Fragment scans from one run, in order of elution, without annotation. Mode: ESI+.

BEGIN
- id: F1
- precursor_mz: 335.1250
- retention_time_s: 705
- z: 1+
peak_mz, I(rel)
56.9940, 239
70.9460, 155
81.0520, 271
84.0340, 155
85.0490, 402
94.9620, 93
97.0140, 80
102.1340, 307
120.9810, 959
123.0991, 530
131.0910, 109
142.8190, 143
148.9240, 1000
151.1151, 111
163.1540, 113
164.9610, 288
166.9890, 98
171.0550, 146
184.1790, 178
193.2470, 86
193.9451, 142
202.1550, 389
203.2000, 108
221.1351, 100
241.0060, 699
245.2370, 109
259.1380, 234
271.0681, 143
275.1240, 367
285.0460, 92
293.8590, 160
294.1960, 141
303.2600, 122
317.0390, 197
317.3670, 222
317.9081, 83
END

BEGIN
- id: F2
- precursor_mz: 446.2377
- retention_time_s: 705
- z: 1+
peak_mz, I(rel)
69.0490, 44
73.0230, 44
91.0690, 50
99.0530, 288
119.1261, 1000
135.0580, 284
147.0670, 52
281.0810, 53
359.0060, 59
360.0140, 175
415.1790, 50
END

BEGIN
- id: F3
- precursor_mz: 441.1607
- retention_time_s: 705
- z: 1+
peak_mz, I(rel)
98.9810, 301
119.1070, 1000
352.0610, 109
END

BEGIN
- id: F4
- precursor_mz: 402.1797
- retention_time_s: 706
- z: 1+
peak_mz, I(rel)
54.9410, 45
72.9341, 102
91.0851, 73
95.0721, 43
99.0500, 1000
99.9830, 295
123.0191, 79
128.9621, 68
139.1161, 44
148.9430, 88
149.8530, 66
157.0180, 61
167.0010, 148
167.8870, 61
171.1130, 232
185.0440, 108
202.1500, 70
221.0370, 199
222.0620, 243
225.0161, 436
226.0770, 465
227.0471, 54
228.0660, 73
239.0260, 209
239.9751, 266
281.7950, 47
295.1031, 117
296.0260, 397
299.1880, 99
300.0660, 198
313.1750, 68
314.0320, 165
357.0160, 47
END

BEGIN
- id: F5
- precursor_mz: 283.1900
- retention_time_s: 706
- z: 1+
peak_mz, I(rel)
54.9841, 101
88.0851, 389
141.9940, 1000
END

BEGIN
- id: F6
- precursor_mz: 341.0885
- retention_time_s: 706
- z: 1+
peak_mz, I(rel)
54.9101, 181
91.0461, 583
99.0751, 1000
133.0680, 69
165.1520, 50
176.9700, 300
324.9731, 225
END

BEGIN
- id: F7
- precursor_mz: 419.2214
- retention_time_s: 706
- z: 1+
peak_mz, I(rel)
57.0221, 326
71.0770, 866
85.1080, 536
119.1070, 698
120.0510, 778
121.1200, 354
122.1091, 58
136.0091, 45
148.8920, 1000
401.1501, 51
419.2270, 354
END

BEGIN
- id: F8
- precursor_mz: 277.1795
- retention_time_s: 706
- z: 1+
peak_mz, I(rel)
42.9060, 99
56.9540, 464
59.9141, 891
80.9870, 402
95.0770, 222
96.9740, 197
107.0060, 123
110.0981, 103
119.0421, 169
126.9720, 128
133.0900, 332
133.9731, 563
135.0030, 109
136.1330, 120
140.1681, 133
143.1511, 103
148.9790, 188
156.8511, 165
158.0641, 105
162.1361, 361
164.8650, 191
166.1190, 227
169.1240, 107
171.1530, 310
172.1160, 466
176.1541, 101
180.1410, 274
184.1081, 122
190.1890, 154
219.1660, 268
221.2221, 148
222.0750, 865
236.1501, 1000
242.2500, 110
250.0640, 213
260.1200, 206
END

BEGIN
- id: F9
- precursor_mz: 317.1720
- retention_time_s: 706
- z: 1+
peak_mz, I(rel)
56.9730, 179
81.1070, 355
83.0200, 212
85.0031, 334
85.9010, 157
93.0380, 148
94.9410, 177
102.0430, 436
109.0010, 312
111.0200, 227
115.1540, 192
121.1270, 412
123.0020, 313
124.0140, 227
133.0511, 273
137.1590, 176
143.0270, 178
149.0011, 193
171.0621, 142
176.0611, 483
177.0370, 276
185.1720, 178
191.1920, 155
215.0911, 206
216.2420, 402
217.1171, 1000
224.8780, 180
227.0911, 287
228.9811, 212
231.2570, 133
257.2120, 208
259.2260, 139
261.1630, 345
270.9880, 167
289.0940, 294
299.2410, 467
END

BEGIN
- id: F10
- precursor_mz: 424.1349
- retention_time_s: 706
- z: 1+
peak_mz, I(rel)
55.0670, 46
56.9440, 50
58.9600, 58
99.0860, 1000
102.1011, 50
123.1330, 129
124.0740, 57
130.9671, 42
135.9680, 130
142.0630, 83
169.1940, 48
171.0780, 42
181.9610, 50
202.0870, 65
210.0390, 72
220.1640, 43
240.9830, 46
260.0051, 42
283.1890, 57
284.9340, 109
300.6991, 61
304.2480, 42
351.7020, 42
363.9850, 47
365.8151, 46
378.1041, 42
396.0700, 52
406.1081, 43
407.1991, 77
END

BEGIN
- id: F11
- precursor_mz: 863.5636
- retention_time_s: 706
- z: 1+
peak_mz, I(rel)
102.0440, 72
166.1280, 94
251.1740, 41
364.3621, 54
382.4260, 46
401.2140, 46
422.1270, 44
437.1210, 1000
438.2330, 217
439.1180, 129
439.5040, 221
451.1890, 103
473.3070, 90
494.1460, 40
505.1560, 65
586.2430, 68
607.5910, 73
700.6500, 59
708.0530, 87
847.5130, 59
END

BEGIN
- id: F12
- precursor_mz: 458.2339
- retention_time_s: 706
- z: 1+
peak_mz, I(rel)
95.1150, 41
102.0760, 166
119.1340, 1000
121.1210, 75
123.0690, 178
132.9670, 149
135.0270, 62
137.1160, 71
155.0700, 57
164.9970, 80
171.0651, 54
197.0230, 82
202.0911, 44
203.0941, 49
246.0950, 43
269.1360, 51
334.9011, 89
379.1570, 43
397.1400, 45
407.0330, 48
411.9830, 48
421.0930, 45
429.1830, 84
439.2710, 92
440.1941, 142
END

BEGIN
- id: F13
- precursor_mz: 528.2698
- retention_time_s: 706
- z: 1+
peak_mz, I(rel)
102.0810, 57
114.0460, 1000
115.0741, 297
119.0950, 202
121.0050, 42
133.1700, 71
135.0820, 74
184.0801, 51
202.1900, 50
429.2331, 42
469.2801, 95
493.0850, 42
511.2061, 85
END

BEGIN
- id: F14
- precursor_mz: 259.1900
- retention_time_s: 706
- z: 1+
peak_mz, I(rel)
54.9070, 593
57.0560, 429
69.0471, 442
80.8981, 352
87.0321, 316
93.0240, 238
95.1121, 431
101.0031, 725
105.1250, 192
107.1281, 327
108.9821, 316
111.0260, 625
117.1381, 197
119.1410, 241
120.9520, 326
123.1130, 490
128.8910, 902
131.0470, 248
133.1310, 1000
136.9521, 331
149.0571, 564
158.8920, 697
161.0590, 509
162.9711, 277
165.0561, 244
167.0690, 220
175.1760, 587
181.1640, 234
188.9140, 279
199.1380, 263
203.0350, 330
213.1400, 671
215.0270, 845
217.1630, 415
231.0540, 260
241.0351, 601
END

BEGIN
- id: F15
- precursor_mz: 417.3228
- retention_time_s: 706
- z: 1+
peak_mz, I(rel)
119.0900, 1000
120.0311, 660
121.0061, 175
END

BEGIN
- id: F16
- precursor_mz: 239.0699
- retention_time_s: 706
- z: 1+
peak_mz, I(rel)
56.9940, 379
67.0010, 81
68.9811, 200
70.9990, 75
73.0710, 200
78.9861, 71
81.0660, 161
83.0830, 162
89.1050, 429
90.9610, 531
97.0611, 177
105.0400, 341
107.1191, 73
109.0180, 270
111.0940, 87
119.0180, 180
120.9700, 82
133.1210, 194
135.0691, 62
137.0840, 205
141.1190, 82
142.9620, 73
145.0260, 72
146.9931, 100
150.9390, 135
162.9070, 87
164.9330, 212
169.0010, 76
175.0540, 67
179.0831, 161
183.1030, 135
193.2080, 149
203.1411, 83
207.0321, 156
221.0551, 1000
224.1890, 74
END

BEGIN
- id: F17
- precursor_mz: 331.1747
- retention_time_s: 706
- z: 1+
peak_mz, I(rel)
54.9381, 65
56.8940, 47
73.0560, 54
80.9951, 74
91.0701, 56
94.9981, 41
99.0910, 1000
107.9790, 213
111.1050, 42
117.0781, 43
121.0071, 73
123.0151, 66
149.0401, 58
175.1290, 42
176.8770, 64
185.0811, 43
202.0611, 49
228.9940, 143
271.0811, 131
303.0660, 62
313.2230, 56
END

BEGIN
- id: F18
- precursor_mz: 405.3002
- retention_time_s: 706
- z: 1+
peak_mz, I(rel)
56.9960, 247
81.0651, 394
85.0930, 391
99.9371, 338
109.0201, 220
114.1521, 214
121.1201, 328
123.1071, 194
137.0671, 208
149.0120, 1000
166.9700, 208
175.0351, 191
196.7860, 213
221.1561, 253
222.8760, 468
224.2101, 366
225.8990, 397
227.0610, 619
228.0970, 226
233.9910, 242
239.2700, 346
240.1290, 248
242.2491, 233
245.2030, 216
246.9600, 242
259.9140, 199
288.9850, 210
298.2030, 239
306.9541, 202
317.0420, 388
334.0670, 257
345.2980, 369
349.0420, 709
369.2250, 415
386.9340, 455
387.2390, 421
END

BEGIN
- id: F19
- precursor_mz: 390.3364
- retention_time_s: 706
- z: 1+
peak_mz, I(rel)
56.9571, 131
71.0400, 163
123.1530, 69
143.0170, 47
148.9951, 1000
166.9650, 89
184.2020, 40
202.1360, 94
216.0461, 63
284.7061, 58
END

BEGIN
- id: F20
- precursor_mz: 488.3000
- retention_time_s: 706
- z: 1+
peak_mz, I(rel)
74.0301, 890
119.0861, 1000
135.1170, 237
281.1800, 48
415.1820, 75
END

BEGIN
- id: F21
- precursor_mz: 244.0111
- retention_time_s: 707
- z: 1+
peak_mz, I(rel)
54.9861, 813
56.9390, 53
57.8961, 51
73.0190, 343
81.0440, 49
83.0510, 1000
84.9880, 124
102.1310, 44
102.9800, 46
112.0380, 138
116.9231, 43
121.0170, 42
123.0661, 48
129.9921, 110
131.9841, 49
144.0291, 53
158.0550, 66
160.0400, 337
161.9910, 59
180.0980, 47
188.0341, 72
216.0721, 164
225.9990, 53
END

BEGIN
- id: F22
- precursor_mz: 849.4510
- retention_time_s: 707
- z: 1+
peak_mz, I(rel)
80.9950, 63
107.1230, 126
111.9120, 102
119.0820, 1000
120.1121, 692
121.0550, 121
133.9930, 70
134.8741, 376
136.0180, 302
137.0921, 86
138.1200, 92
149.1261, 77
183.2331, 71
226.9950, 111
233.0520, 61
239.2051, 80
260.0661, 60
263.0750, 83
264.0130, 60
271.0630, 120
281.2671, 128
281.9790, 61
313.9201, 58
353.1880, 122
385.3040, 95
415.2201, 143
416.1230, 215
417.4590, 211
425.0540, 58
436.9931, 271
437.3820, 146
449.9480, 63
462.2540, 84
591.3170, 73
652.0941, 74
831.3671, 94
END

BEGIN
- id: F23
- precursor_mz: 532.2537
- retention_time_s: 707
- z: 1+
peak_mz, I(rel)
81.0690, 43
100.0911, 43
116.1421, 48
118.1420, 374
119.0831, 1000
123.1260, 66
129.0261, 43
135.1290, 72
202.0960, 54
285.1501, 91
392.4350, 49
515.1710, 43
END

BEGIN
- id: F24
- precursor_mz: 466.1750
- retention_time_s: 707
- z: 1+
peak_mz, I(rel)
119.1610, 172
123.0251, 53
135.0721, 60
141.0820, 52
147.0450, 44
153.0440, 108
179.0551, 106
223.1291, 82
284.1940, 46
337.0190, 167
360.9731, 49
362.8091, 71
363.2001, 43
393.1071, 1000
449.1940, 159
END

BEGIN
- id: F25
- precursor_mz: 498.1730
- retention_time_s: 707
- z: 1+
peak_mz, I(rel)
84.0360, 41
84.9490, 43
102.0900, 60
119.0681, 57
123.1020, 260
176.9991, 40
202.0341, 54
216.0810, 75
217.0940, 43
250.9721, 51
277.2060, 46
284.9861, 92
291.1301, 44
327.1740, 54
334.9651, 44
351.1741, 68
357.4290, 56
367.0250, 46
379.1691, 50
392.2630, 49
392.7570, 82
417.4170, 53
423.2460, 141
424.2281, 58
427.5180, 62
438.9590, 42
452.0070, 154
452.3800, 83
453.1381, 1000
453.7260, 73
465.3721, 49
465.9160, 50
467.4390, 43
471.2861, 54
481.2100, 63
END

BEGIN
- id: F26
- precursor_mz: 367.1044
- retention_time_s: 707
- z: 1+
peak_mz, I(rel)
56.9510, 61
58.9260, 98
80.9110, 41
83.0041, 46
84.0891, 62
84.9510, 196
108.9250, 42
121.0861, 56
123.0100, 44
133.0211, 46
137.1231, 46
144.9920, 75
164.9820, 70
203.0220, 1000
226.0490, 415
235.0340, 40
243.9971, 667
293.1271, 48
307.1851, 50
349.2580, 102
END

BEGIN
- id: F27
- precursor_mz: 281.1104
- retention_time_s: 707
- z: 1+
peak_mz, I(rel)
55.0051, 69
57.0191, 206
60.9711, 167
69.0201, 400
73.0400, 42
81.0321, 58
83.0670, 163
84.9950, 170
91.0480, 101
107.1271, 657
111.0130, 108
119.1190, 95
129.0790, 85
135.0190, 1000
END

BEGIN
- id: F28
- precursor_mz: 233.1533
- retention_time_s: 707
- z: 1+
peak_mz, I(rel)
56.9600, 1000
58.9460, 603
67.0570, 221
68.9201, 606
90.9581, 417
92.9450, 286
95.0730, 319
96.9900, 304
98.9110, 236
100.1020, 204
104.9950, 371
109.0090, 439
119.0610, 227
121.1040, 772
123.0451, 353
130.9990, 401
133.1550, 323
135.0451, 203
145.1090, 532
146.9160, 138
149.1850, 412
157.1340, 153
159.0161, 254
160.9990, 210
162.9821, 216
169.1670, 206
173.0971, 635
175.0040, 374
186.8650, 209
187.2100, 293
189.1640, 440
191.0970, 384
197.1160, 145
205.0120, 248
215.1170, 886
218.1780, 193
END

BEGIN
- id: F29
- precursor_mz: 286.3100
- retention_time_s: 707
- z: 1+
peak_mz, I(rel)
112.1180, 64
135.0430, 165
201.0370, 1000
END

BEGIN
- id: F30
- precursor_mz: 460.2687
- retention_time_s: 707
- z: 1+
peak_mz, I(rel)
73.0430, 117
91.0210, 102
119.1341, 97
149.0100, 83
167.0520, 63
224.9601, 46
341.0540, 173
358.3630, 44
358.9450, 1000
429.1551, 260
END

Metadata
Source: Homo sapiens
Instrument: Orbitrap Eclipse
Preparation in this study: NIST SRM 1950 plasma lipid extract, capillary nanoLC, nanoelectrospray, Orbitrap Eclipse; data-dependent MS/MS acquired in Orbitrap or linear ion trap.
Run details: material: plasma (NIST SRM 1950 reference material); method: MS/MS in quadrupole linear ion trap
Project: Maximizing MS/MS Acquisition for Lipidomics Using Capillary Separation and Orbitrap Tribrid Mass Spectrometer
